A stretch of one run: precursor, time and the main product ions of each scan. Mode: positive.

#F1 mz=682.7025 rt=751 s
mz_values: [210.0488, 228.0258, 555.1762, 455.0850, 556.1869, 654.3268, 211.0627, 666.5576, 229.0606, 456.0608]
intensity_values: [100.0, 37.7, 32.8, 16.4, 11.5, 10.1, 8.9, 6.6, 6.3, 5.0]

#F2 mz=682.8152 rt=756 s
mz_values: [210.0175, 666.5211, 555.2153, 228.0480, 455.1503, 648.4417, 456.0990, 210.9623, 556.1823, 666.7576]
intensity_values: [100.0, 44.0, 32.8, 31.3, 11.4, 11.0, 8.6, 8.6, 8.3, 4.4]

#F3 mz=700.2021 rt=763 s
mz_values: [682.3831, 683.3987, 682.6901, 664.5781, 684.3266, 654.3470, 665.5638, 647.5189, 646.5882, 683.6474]
intensity_values: [100.0, 46.2, 28.2, 8.8, 8.3, 8.3, 6.8, 6.8, 5.2, 5.1]

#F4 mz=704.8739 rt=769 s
mz_values: [577.2461, 349.9941, 578.2588, 477.0909, 231.9454, 368.0189, 351.0180, 478.1411, 685.4377, 447.0987]
intensity_values: [100.0, 70.1, 24.3, 16.6, 14.5, 12.9, 10.5, 8.2, 8.0, 6.2]

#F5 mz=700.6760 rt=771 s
mz_values: [682.5959, 683.5482, 664.5947, 684.3654, 654.3103, 665.6518]
intensity_values: [100.0, 50.9, 13.1, 7.0, 6.9, 6.2]

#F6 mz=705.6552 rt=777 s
mz_values: [577.2068, 350.0196, 578.2359, 351.0664, 477.1653, 364.0248, 249.9295, 579.2148, 481.1199, 478.1278]
intensity_values: [100.0, 73.8, 60.9, 35.1, 22.7, 20.1, 17.1, 14.6, 13.3, 12.1]

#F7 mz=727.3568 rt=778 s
mz_values: [682.2968, 683.3217, 435.0661, 453.0959, 210.0023, 707.4692, 708.5879, 454.0515, 709.4223, 555.2078]
intensity_values: [100.0, 39.5, 31.1, 25.3, 25.2, 20.2, 15.7, 13.5, 12.8, 11.2]

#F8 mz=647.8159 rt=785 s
mz_values: [441.0774, 591.3120, 385.0603, 346.9250, 442.0541, 329.0052, 234.9665, 592.2911, 290.8930, 272.9049]
intensity_values: [100.0, 65.2, 33.9, 26.1, 19.6, 15.3, 15.2, 13.5, 10.7, 7.6]

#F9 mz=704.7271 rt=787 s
mz_values: [577.2196, 349.9546, 477.1408, 578.1744, 446.9980, 685.6042, 425.1161, 623.1028, 687.4940, 573.2265]
intensity_values: [100.0, 54.5, 29.7, 25.9, 21.0, 18.3, 17.7, 17.4, 16.4, 15.9]

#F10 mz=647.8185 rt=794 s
mz_values: [441.0562, 385.0078, 591.2601, 329.0023, 290.9904, 592.2615, 565.1500, 347.0043, 535.1823, 442.0880]
intensity_values: [100.0, 40.5, 38.5, 16.7, 12.6, 12.3, 10.4, 9.9, 9.2, 8.7]

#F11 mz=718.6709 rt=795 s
mz_values: [591.2321, 363.9768, 350.0305, 477.1107, 491.1497, 700.4182, 592.3160, 365.0407, 492.1291, 367.9616]
intensity_values: [100.0, 51.2, 29.2, 15.6, 14.9, 14.3, 12.7, 12.1, 8.9, 6.7]

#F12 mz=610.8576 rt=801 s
mz_values: [314.1049, 315.2062, 308.2419, 593.4164, 311.1927, 594.3353, 316.1275, 343.2405, 283.1136, 565.0861]
intensity_values: [100.0, 27.3, 15.1, 13.0, 11.7, 11.4, 9.9, 9.4, 8.7, 6.9]

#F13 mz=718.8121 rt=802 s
mz_values: [702.5264, 700.5121, 701.5285, 523.2932, 577.4801, 576.4363, 524.2424, 363.9859, 462.9886, 699.3337]
intensity_values: [100.0, 96.9, 69.1, 61.5, 47.0, 43.6, 34.5, 34.3, 33.8, 32.8]

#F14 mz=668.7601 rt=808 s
mz_values: [311.1163, 283.1457, 284.0717, 312.0731, 649.4810, 587.2407, 378.0529, 372.1461, 358.0916, 545.1780]
intensity_values: [100.0, 93.0, 13.6, 13.5, 9.6, 8.2, 6.0, 5.9, 5.6, 4.3]

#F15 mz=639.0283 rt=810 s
mz_values: [311.1361, 283.1350, 284.1552, 312.1527, 314.1146, 566.2719, 521.2327, 397.2405, 637.3471, 422.1468]
intensity_values: [100.0, 70.0, 29.3, 8.1, 7.2, 5.0, 4.8, 4.5, 4.5, 4.4]

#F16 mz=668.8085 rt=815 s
mz_values: [311.1586, 418.4300, 623.1312, 653.4285, 427.1412, 372.1157, 312.1536, 607.4940, 650.2098, 270.9281]
intensity_values: [100.0, 81.4, 47.1, 47.1, 46.2, 44.8, 44.1, 42.2, 41.6, 40.6]

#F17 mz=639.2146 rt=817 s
mz_values: [283.1407, 311.0564, 467.1156, 382.2717, 622.5912, 310.0546, 529.3346, 422.1782, 305.8969, 579.3187]
intensity_values: [100.0, 96.6, 71.8, 55.7, 42.2, 38.0, 37.4, 35.8, 35.5, 35.0]

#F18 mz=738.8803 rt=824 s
mz_values: [456.1910, 474.2313, 482.2063, 457.2059, 236.0328, 483.2548, 475.2447, 500.2226, 655.3015, 458.2104]
intensity_values: [100.0, 52.4, 50.1, 30.0, 23.4, 18.6, 17.9, 13.5, 5.4, 4.9]

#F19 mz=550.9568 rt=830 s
mz_values: [298.2198, 534.3815, 405.0847, 477.0845, 420.0218, 298.7498, 296.1006, 267.9282, 383.0874, 531.4910]
intensity_values: [100.0, 37.1, 23.1, 20.0, 16.2, 15.8, 12.2, 11.9, 10.6, 8.0]

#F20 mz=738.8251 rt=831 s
mz_values: [456.2068, 482.2309, 474.2259, 457.2091, 483.2221, 475.2681, 236.0432, 500.1762]
intensity_values: [100.0, 55.8, 50.1, 29.6, 20.1, 17.1, 16.6, 16.0]

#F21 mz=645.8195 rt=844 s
mz_values: [565.0845, 517.1727, 628.4365, 627.1780, 629.4254, 191.0842, 546.5219, 283.2407, 518.1781, 301.1156]
intensity_values: [100.0, 95.4, 94.7, 94.5, 86.5, 79.6, 78.3, 75.3, 67.4, 63.8]

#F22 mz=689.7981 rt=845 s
mz_values: [622.7057, 563.1747, 622.4211, 336.0218, 409.0092, 577.1737, 538.3346, 368.0292, 587.4635, 451.0028]
intensity_values: [100.0, 68.3, 67.7, 61.0, 45.5, 44.7, 43.5, 37.1, 36.6, 36.4]

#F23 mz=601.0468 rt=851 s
mz_values: [582.5201, 564.5128, 337.0843, 265.0533, 342.9283, 361.1156, 403.0219, 584.4314, 521.2407, 583.3718]
intensity_values: [100.0, 38.4, 27.1, 23.2, 21.6, 18.8, 18.2, 16.4, 14.5, 14.3]

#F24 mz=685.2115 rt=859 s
mz_values: [640.2764, 683.3974, 667.4496, 288.9681, 683.7081, 515.2656, 399.0531, 666.3983, 668.4323, 566.5842]
intensity_values: [100.0, 81.3, 76.6, 68.1, 48.5, 47.6, 38.9, 34.9, 34.9, 30.5]

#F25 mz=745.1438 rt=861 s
mz_values: [743.4257, 664.3881, 743.5985, 543.2787, 665.4258, 463.1942, 434.0975, 489.1779, 663.2637, 727.4586]
intensity_values: [100.0, 65.4, 50.4, 38.3, 32.8, 26.8, 25.8, 22.2, 21.3, 18.7]

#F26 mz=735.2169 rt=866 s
mz_values: [654.2496, 653.3024, 501.1631, 519.2123, 385.0947, 502.1708, 733.4499, 655.2950, 519.9578, 520.2157]
intensity_values: [100.0, 79.3, 71.9, 56.1, 37.4, 29.8, 27.4, 24.5, 21.2, 17.2]

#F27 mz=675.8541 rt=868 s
mz_values: [657.3873, 563.2772, 631.4454, 335.9655, 418.9489, 350.0074, 254.8654, 388.8698, 541.2814, 621.3656]
intensity_values: [100.0, 99.8, 72.3, 69.0, 51.9, 50.5, 48.8, 37.7, 35.2, 33.7]

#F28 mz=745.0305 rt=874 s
mz_values: [663.3900, 664.3178, 607.3173, 665.3741, 608.3199]
intensity_values: [100.0, 42.6, 10.2, 8.1, 4.8]

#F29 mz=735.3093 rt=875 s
mz_values: [654.2781, 733.4440, 652.4336, 701.2510, 479.1772, 502.1451, 669.5217, 653.3338, 716.5267, 687.4286]
intensity_values: [100.0, 29.2, 10.2, 8.9, 8.7, 7.6, 6.9, 6.5, 6.5, 6.4]

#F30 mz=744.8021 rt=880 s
mz_values: [663.3797, 664.3924, 607.2817, 665.3167, 608.3563, 609.2616]
intensity_values: [100.0, 26.7, 15.9, 12.6, 4.8, 4.6]

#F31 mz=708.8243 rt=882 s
mz_values: [663.4032, 664.3196, 607.3392, 608.2988]
intensity_values: [100.0, 39.9, 32.2, 18.9]

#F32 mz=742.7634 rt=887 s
mz_values: [663.3671, 664.3483, 607.2996, 608.3169]
intensity_values: [100.0, 29.9, 11.3, 9.2]

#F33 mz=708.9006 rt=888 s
mz_values: [663.3767, 664.3605, 607.3228, 608.2963, 665.3758, 609.3114]
intensity_values: [100.0, 41.4, 25.6, 13.6, 5.4, 4.3]

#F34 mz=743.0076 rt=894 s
mz_values: [663.3806, 664.3244, 608.2754, 665.3393, 607.2450]
intensity_values: [100.0, 42.9, 12.9, 9.5, 7.4]

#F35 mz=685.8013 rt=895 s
mz_values: [666.9047, 640.2062, 290.0532, 604.2095, 649.4286, 376.1780, 641.1698, 214.0152, 329.2238, 666.6733]
intensity_values: [100.0, 95.6, 93.2, 88.4, 87.2, 85.3, 83.0, 72.5, 68.0, 61.9]

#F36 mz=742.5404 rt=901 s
mz_values: [663.3542, 664.3667, 607.2289, 608.2866]
intensity_values: [100.0, 34.4, 14.9, 7.8]

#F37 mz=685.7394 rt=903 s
mz_values: [640.2992, 669.3290, 666.5247, 617.4703, 668.2141, 516.3030, 347.0130, 338.3655, 269.0844, 618.6802]
intensity_values: [100.0, 67.8, 54.4, 48.8, 39.5, 39.0, 38.2, 32.5, 32.4, 27.5]

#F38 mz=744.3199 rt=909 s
mz_values: [663.3832, 664.3781, 608.3592, 665.3807, 607.3103, 708.3046]
intensity_values: [100.0, 44.0, 12.8, 9.5, 7.7, 4.4]

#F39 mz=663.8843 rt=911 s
mz_values: [607.2403, 551.1974, 608.3159, 552.1713, 495.1939, 335.9444, 424.0800, 496.1590, 646.6184, 644.3978]
intensity_values: [100.0, 85.4, 59.3, 35.2, 26.2, 13.1, 10.7, 10.4, 10.1, 6.6]

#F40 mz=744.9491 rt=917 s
mz_values: [664.3171, 663.4201, 665.5493, 608.2808, 665.1158, 727.4001, 698.4387, 661.4281, 743.0533, 743.4378]
intensity_values: [100.0, 20.7, 17.5, 13.7, 13.1, 11.7, 10.8, 9.2, 7.6, 6.4]

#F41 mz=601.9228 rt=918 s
mz_values: [349.1054, 348.8392, 466.3122, 339.1216, 585.5226, 372.0849, 467.0536, 350.3350, 547.3652, 316.8966]
intensity_values: [100.0, 65.8, 40.9, 28.6, 28.1, 25.1, 25.1, 23.9, 21.7, 18.5]

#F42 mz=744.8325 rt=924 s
mz_values: [664.3692, 665.3163, 608.1987, 726.5845, 663.3599, 698.3353, 463.0383, 700.3961, 727.4079, 607.7197]
intensity_values: [100.0, 26.7, 12.3, 12.0, 10.8, 10.6, 10.5, 10.1, 9.4, 6.6]

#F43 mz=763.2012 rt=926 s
mz_values: [681.2931, 529.3016, 682.3624, 530.2649, 547.1846, 548.1721, 413.1654, 546.1495, 561.2933, 549.2704]
intensity_values: [100.0, 80.6, 66.6, 62.3, 51.2, 33.8, 33.5, 13.5, 8.3, 8.2]

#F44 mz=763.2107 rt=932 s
mz_values: [681.1497, 547.1494, 499.2717, 682.3121, 530.2499, 347.2410, 480.9867, 414.9280, 529.2405, 664.3347]
intensity_values: [100.0, 66.3, 52.9, 52.1, 50.6, 48.1, 38.4, 37.7, 37.5, 36.4]

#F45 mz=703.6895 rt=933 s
mz_values: [249.9467, 571.4279, 451.1372, 418.8969, 672.3347, 560.6165, 645.7150, 685.6468, 687.5635, 489.1468]
intensity_values: [100.0, 77.3, 72.9, 69.1, 60.7, 51.6, 50.5, 46.1, 43.0, 42.8]

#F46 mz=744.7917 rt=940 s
mz_values: [664.3791, 665.4059, 599.2094, 727.2958, 463.0593, 657.3573, 579.5543, 663.3644, 713.2720, 608.2417]
intensity_values: [100.0, 37.8, 11.2, 9.0, 9.0, 6.5, 5.0, 4.9, 4.3, 4.0]

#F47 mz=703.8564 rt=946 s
mz_values: [569.2271, 419.0374, 685.4855, 687.4282, 570.2905, 349.9690, 262.8126, 621.3543, 419.9854, 620.3041]
intensity_values: [100.0, 80.1, 29.2, 24.6, 24.3, 23.4, 21.5, 19.4, 18.6, 18.2]

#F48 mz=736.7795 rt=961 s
mz_values: [538.3951, 556.3952, 539.3884, 574.3570, 557.3542, 456.2253, 276.1904, 575.2944, 615.2916, 654.3623]
intensity_values: [100.0, 98.2, 54.6, 28.2, 27.7, 22.0, 21.5, 18.0, 17.3, 16.4]

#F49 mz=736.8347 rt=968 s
mz_values: [538.4048, 556.3781, 654.2922, 574.3585, 539.4469, 557.3886, 655.2926, 558.4807, 276.1176, 510.3294]
intensity_values: [100.0, 62.5, 58.9, 44.8, 35.9, 30.2, 26.9, 21.0, 18.3, 15.5]

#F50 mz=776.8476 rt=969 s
mz_values: [496.1805, 614.4356, 758.5717, 759.4945, 659.4796, 596.4167, 524.1945, 506.0908, 463.1294, 497.0940]
intensity_values: [100.0, 73.3, 71.3, 69.5, 45.6, 34.4, 29.5, 27.4, 22.4, 20.8]

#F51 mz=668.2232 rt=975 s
mz_values: [587.3045, 586.3370, 588.3651, 544.2100, 286.8656, 451.0842, 314.2097, 470.9603, 518.4906]
intensity_values: [100.0, 42.7, 23.0, 10.6, 6.3, 5.2, 4.9, 4.8, 4.1]

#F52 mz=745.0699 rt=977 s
mz_values: [664.3878, 665.4012, 664.1061, 663.2843, 617.3165, 743.5519, 682.3672, 608.1520, 743.2216, 609.2709]
intensity_values: [100.0, 48.4, 40.0, 33.8, 32.3, 28.3, 25.9, 23.7, 20.2, 20.0]

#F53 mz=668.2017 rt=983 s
mz_values: [587.3157, 554.1382, 649.3033, 526.2410, 533.1282, 588.1846, 424.0219, 511.3657, 541.1157, 666.6473]
intensity_values: [100.0, 24.8, 22.3, 18.8, 18.0, 17.5, 17.2, 16.8, 15.7, 14.6]

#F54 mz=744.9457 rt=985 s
mz_values: [664.3571, 665.2293, 666.2817, 608.4017, 663.2982, 661.5872, 663.9351, 655.3038, 354.0224, 571.2408]
intensity_values: [100.0, 21.0, 18.1, 13.3, 12.9, 9.7, 9.5, 8.1, 8.0, 7.9]

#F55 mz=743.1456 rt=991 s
mz_values: [663.3222, 664.3607, 665.3383, 661.4722, 664.9058, 659.4834, 741.3911, 551.2731, 664.0722, 607.1865]
intensity_values: [100.0, 43.8, 16.8, 8.7, 6.7, 6.2, 5.9, 5.7, 5.6, 4.8]

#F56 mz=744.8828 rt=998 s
mz_values: [664.3453, 663.4189, 665.3456, 463.0909, 661.3631, 370.9111, 727.5182, 609.2941, 615.4290, 660.7725]
intensity_values: [100.0, 17.6, 15.9, 13.5, 8.8, 8.8, 6.3, 6.1, 5.8, 5.8]

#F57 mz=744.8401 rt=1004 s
mz_values: [664.3489, 463.1221, 665.4251, 666.4119, 699.4225, 661.2407, 433.2733, 412.1167, 619.3656, 659.2857]
intensity_values: [100.0, 30.2, 23.6, 20.8, 20.8, 19.9, 16.8, 16.5, 15.9, 15.6]

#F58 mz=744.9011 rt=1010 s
mz_values: [664.3369, 463.0594, 663.3614, 661.5762, 461.1147, 608.3650, 579.4595, 578.4601, 490.0844, 665.2992]
intensity_values: [100.0, 73.4, 54.6, 44.5, 25.6, 25.3, 23.9, 23.7, 22.7, 22.1]

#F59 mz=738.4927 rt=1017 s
mz_values: [558.4359, 559.4047, 276.1168, 576.4128, 560.3881, 259.0705, 456.1824, 655.1979, 277.1265, 577.3478]
intensity_values: [100.0, 38.1, 35.9, 31.3, 22.4, 13.8, 11.1, 10.2, 8.6, 8.6]

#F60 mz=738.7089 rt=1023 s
mz_values: [558.4069, 276.1176, 576.3268, 559.4034, 560.4695, 259.0734, 277.1429, 577.3823, 300.1031, 294.0740]
intensity_values: [100.0, 49.4, 44.8, 39.6, 29.6, 29.2, 13.9, 13.5, 10.9, 9.7]

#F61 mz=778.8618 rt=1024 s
mz_values: [496.0793, 598.4368, 616.5064, 761.5969, 759.3007, 350.7094, 497.2444, 602.1469, 760.3575, 699.4592]
intensity_values: [100.0, 53.3, 48.5, 37.9, 22.6, 20.1, 18.6, 18.2, 17.1, 16.9]

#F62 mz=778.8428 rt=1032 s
mz_values: [496.1216, 598.4120, 759.2409, 760.2788, 760.7219, 616.3428, 602.2739, 599.4484, 577.2109, 453.0530]
intensity_values: [100.0, 50.5, 36.4, 27.9, 27.3, 27.0, 23.9, 21.1, 21.1, 20.9]

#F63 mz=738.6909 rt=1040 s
mz_values: [558.3944, 559.4750, 576.4398, 560.5182, 276.1942, 259.1407, 277.1198, 557.3468, 655.2327, 300.0916]
intensity_values: [100.0, 38.9, 30.7, 24.7, 20.1, 17.8, 13.1, 9.3, 8.6, 8.3]

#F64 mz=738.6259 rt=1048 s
mz_values: [558.4329, 276.1497, 576.4157, 560.3900, 559.4324, 696.0250, 717.8849, 277.1120, 479.1780, 666.3349]
intensity_values: [100.0, 47.6, 45.9, 45.0, 25.0, 20.9, 18.5, 18.1, 16.9, 14.8]

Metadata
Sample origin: Fungi
MS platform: amaZon X
Preparation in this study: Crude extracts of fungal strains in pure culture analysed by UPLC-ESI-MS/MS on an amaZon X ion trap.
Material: crude extract of pure fungal culture
Method: UPLC-ESI-MS/MS, amaZon X
Setting: root endosphere isolate
Data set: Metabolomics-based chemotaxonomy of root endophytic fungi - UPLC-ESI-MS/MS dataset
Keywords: Endophytes, Fungi
